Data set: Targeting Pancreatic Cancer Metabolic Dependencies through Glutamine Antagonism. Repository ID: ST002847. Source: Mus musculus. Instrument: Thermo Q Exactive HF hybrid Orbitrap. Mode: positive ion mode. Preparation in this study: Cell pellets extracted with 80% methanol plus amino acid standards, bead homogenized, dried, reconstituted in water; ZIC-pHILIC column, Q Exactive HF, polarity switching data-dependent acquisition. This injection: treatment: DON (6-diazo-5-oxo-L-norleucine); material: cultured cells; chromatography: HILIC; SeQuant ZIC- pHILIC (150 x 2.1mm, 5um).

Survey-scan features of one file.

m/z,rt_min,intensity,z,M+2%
121.8920,8.27,1.0e5,-,-
84.0814,8.27,4.6e4,-,-
161.0921,8.27,3.3e4,-,-
295.1281,8.30,1.1e5,-,-
121.0397,8.30,9.4e4,-,-
121.9137,8.30,8.1e4,-,-
78.0222,8.30,6.9e4,-,-
78.0108,8.30,5.9e4,-,-
194.1174,8.30,4.5e4,-,-
423.1811,8.34,2.3e5,-,-
121.9164,8.34,5.3e4,-,-
121.8729,8.34,5.1e4,-,-
252.0482,8.34,4.8e4,-,-
809.5839,8.34,4.3e4,-,-
78.0228,8.36,7.0e4,-,-
78.0009,8.36,6.1e4,-,-
461.1371,8.36,6.0e4,-,-
283.1256,8.36,4.2e4,-,-
121.8933,8.38,8.1e4,-,-
748.6172,8.38,8.0e4,-,-
121.8710,8.38,7.8e4,-,-
227.1137,8.38,6.9e4,-,-
477.1607,8.40,1.1e5,1,-
77.9991,8.40,7.6e4,-,-
121.9151,8.40,7.2e4,-,-
78.0107,8.40,6.3e4,-,-
212.0635,8.40,4.9e4,-,-
78.0230,8.40,4.4e4,-,-
327.1653,8.40,3.9e4,-,-
455.1790,8.42,1.6e5,-,-
204.0868,8.42,1.3e5,-,-
487.1767,8.44,6.1e4,-,-
282.0476,8.44,3.3e4,-,-
121.8687,8.47,7.3e4,-,-
186.0761,8.47,5.3e4,-,-
191.1024,8.47,3.3e4,-,-
456.1823,8.49,3.2e4,-,-
111.0555,8.51,1.6e5,-,-
339.6199,8.51,3.2e4,-,-
224.1121,8.53,4.0e4,-,-
172.0715,8.53,3.9e4,-,-
145.9854,8.56,1.5e5,-,-
205.1178,8.56,5.8e4,-,-
224.1129,8.56,4.1e4,-,-
405.1979,8.56,3.8e4,-,-
126.0550,8.56,3.6e4,-,-
212.1520,8.58,1.6e5,-,-
211.9823,8.62,5.7e4,-,-
99.0637,8.62,5.3e4,-,-
236.0807,8.62,3.7e4,-,-
166.9748,8.62,3.6e4,-,-
194.0480,8.64,9.6e4,-,-
128.9535,8.64,8.8e4,-,-
77.9994,8.66,5.7e4,-,-
121.8904,8.68,8.6e4,-,-
229.1543,8.68,6.2e4,-,-
212.0335,8.68,6.2e4,-,-
212.0638,8.68,4.0e4,-,-
385.1250,8.71,1.6e5,1,-
121.8925,8.71,9.4e4,-,-
325.0871,8.71,8.3e4,-,-
152.0903,8.71,5.5e4,-,-
766.5704,8.71,3.3e4,-,-
153.0537,8.73,1.2e5,-,-
135.0300,8.73,1.0e5,-,-
120.0656,8.73,4.1e4,-,-
147.9835,8.75,6.6e4,-,-
153.0405,8.75,4.8e4,-,-
110.0350,8.75,3.5e4,-,-
78.0211,8.77,8.0e4,-,-
252.0485,8.77,5.9e4,-,-
244.1903,8.77,3.6e4,-,-
212.1504,8.79,2.3e5,-,-
152.0231,8.79,3.3e4,-,-
408.1222,8.81,5.9e4,-,-
339.0653,8.81,4.8e4,-,-
152.0221,8.81,4.3e4,-,-
130.0862,8.81,3.9e4,-,-
121.8683,8.84,1.0e5,-,-
127.0502,8.84,7.6e4,-,-
78.0100,8.84,7.3e4,-,-
212.2062,8.84,7.0e4,-,-
257.1237,8.84,5.1e4,-,-
342.2013,8.84,3.9e4,-,-
217.1178,8.86,2.3e5,-,-
88.0761,8.86,1.4e5,-,-
77.9984,8.86,1.0e5,-,-
786.1621,8.86,8.6e4,1,-
338.1548,8.86,4.6e4,-,-
260.1961,8.86,3.9e4,-,-
86.0242,8.89,2.4e5,-,-
75.0559,8.89,2.3e5,-,-
121.8910,8.89,1.4e5,-,-
288.2022,8.89,1.3e5,-,-
170.0923,8.89,1.2e5,-,-
78.0214,8.89,1.1e5,-,-
228.1958,8.89,9.2e4,-,-
252.1184,8.89,4.7e4,-,-
189.0244,8.89,4.2e4,-,-
279.0555,8.89,4.0e4,-,-
775.6021,8.89,3.9e4,-,-
240.1083,8.89,3.7e4,-,-
384.2199,8.89,3.6e4,-,-
118.0653,8.89,3.3e4,-,-
121.8690,8.91,1.1e5,-,-
211.3648,8.91,6.9e4,-,-
212.8289,8.91,6.2e4,-,-
373.1369,8.91,4.2e4,-,-
209.1392,8.91,3.9e4,-,-
77.9875,8.91,3.8e4,-,-
158.0809,8.91,3.3e4,-,-
252.0494,8.91,3.2e4,-,-
118.0637,8.93,9.1e4,-,-
72.0706,8.93,5.2e4,-,-
115.1231,8.93,4.6e4,-,-
124.1250,8.93,4.5e4,-,-
224.1126,8.93,3.3e4,-,-
121.8688,8.95,1.2e5,-,-
76.0885,8.95,1.2e5,-,-
118.1095,8.95,9.4e4,-,-
96.0811,8.95,4.4e4,-,-
100.1124,8.95,4.0e4,-,-
206.1020,8.95,3.5e4,-,-
78.0229,8.97,8.3e4,-,-
211.4245,8.97,5.3e4,-,-
212.7685,8.97,5.1e4,-,-
212.8259,8.97,3.9e4,-,-
500.2946,8.97,3.3e4,-,-
270.1439,9.00,1.6e5,-,-
77.9990,9.00,1.1e5,-,-
162.0499,9.00,7.0e4,-,-
119.0834,9.00,6.1e4,-,-
540.1641,9.00,4.0e4,-,-
212.0381,9.02,2.2e5,-,-
212.1496,9.02,2.2e5,-,-
78.0214,9.02,1.4e5,-,-
121.8675,9.02,1.3e5,-,-
209.1389,9.02,8.2e4,-,-
73.0785,9.02,3.9e4,-,-
116.0928,9.04,1.5e5,-,-
116.0466,9.04,1.5e5,-,-
211.9833,9.04,7.1e4,-,-
417.2691,9.04,3.9e4,-,-
153.0598,9.07,1.7e5,-,-
350.1545,9.07,5.1e4,-,-
121.8696,9.09,2.0e5,-,-
78.0218,9.09,1.4e5,-,-
130.1316,9.09,1.4e5,-,-
125.1074,9.09,4.5e4,-,-
328.0615,9.11,7.5e4,-,-
121.9132,9.13,2.0e5,-,-
116.0565,9.13,1.5e5,-,-
78.0145,9.13,7.2e4,-,-
78.0028,9.13,6.8e4,-,-
83.0609,9.13,6.3e4,-,-
209.1393,9.13,5.0e4,-,-
78.0296,9.13,4.9e4,-,-
121.8740,9.13,4.4e4,-,-
113.1075,9.13,3.5e4,-,-
517.1666,9.15,2.4e5,1,-
487.5692,9.15,1.5e5,-,-
77.9986,9.15,1.2e5,-,-
498.2792,9.15,4.8e4,-,-
124.0871,9.15,4.7e4,-,-
816.6058,9.15,3.4e4,-,-
122.0606,9.18,2.4e5,-,-
70.0553,9.18,1.3e5,-,-
333.1710,9.18,1.1e5,-,-
589.1699,9.18,1.1e5,-,-
78.0235,9.18,5.8e4,-,-
121.8968,9.18,4.9e4,-,-
285.0951,9.18,3.4e4,-,-
78.0087,9.20,2.3e5,-,-
78.0319,9.20,1.3e5,-,-
70.0766,9.20,1.2e5,-,-
121.9331,9.20,1.1e5,-,-
78.0136,9.20,9.5e4,-,-
121.9007,9.20,9.1e4,-,-
93.7444,9.20,6.9e4,-,-
487.3887,9.20,6.5e4,-,-
216.6932,9.20,4.8e4,-,-
106.0865,9.20,4.0e4,-,-
143.0814,9.20,4.0e4,-,-
520.5947,9.20,3.4e4,-,-
219.0182,9.22,2.1e5,-,-
138.0523,9.22,1.8e5,-,-
160.0343,9.22,1.8e5,-,-
241.1538,9.22,1.6e5,-,-
78.0081,9.22,1.3e5,-,-
78.0307,9.22,1.2e5,-,-
231.1331,9.22,1.0e5,-,-
98.0604,9.22,1.0e5,-,-
74.0729,9.22,9.7e4,-,-
221.0165,9.22,9.5e4,-,-
78.0130,9.22,9.3e4,-,-
115.6897,9.22,8.2e4,-,-
328.1605,9.22,7.7e4,-,-
93.7434,9.22,5.9e4,-,-
87.2474,9.22,5.7e4,-,-
656.2499,9.22,5.4e4,-,-
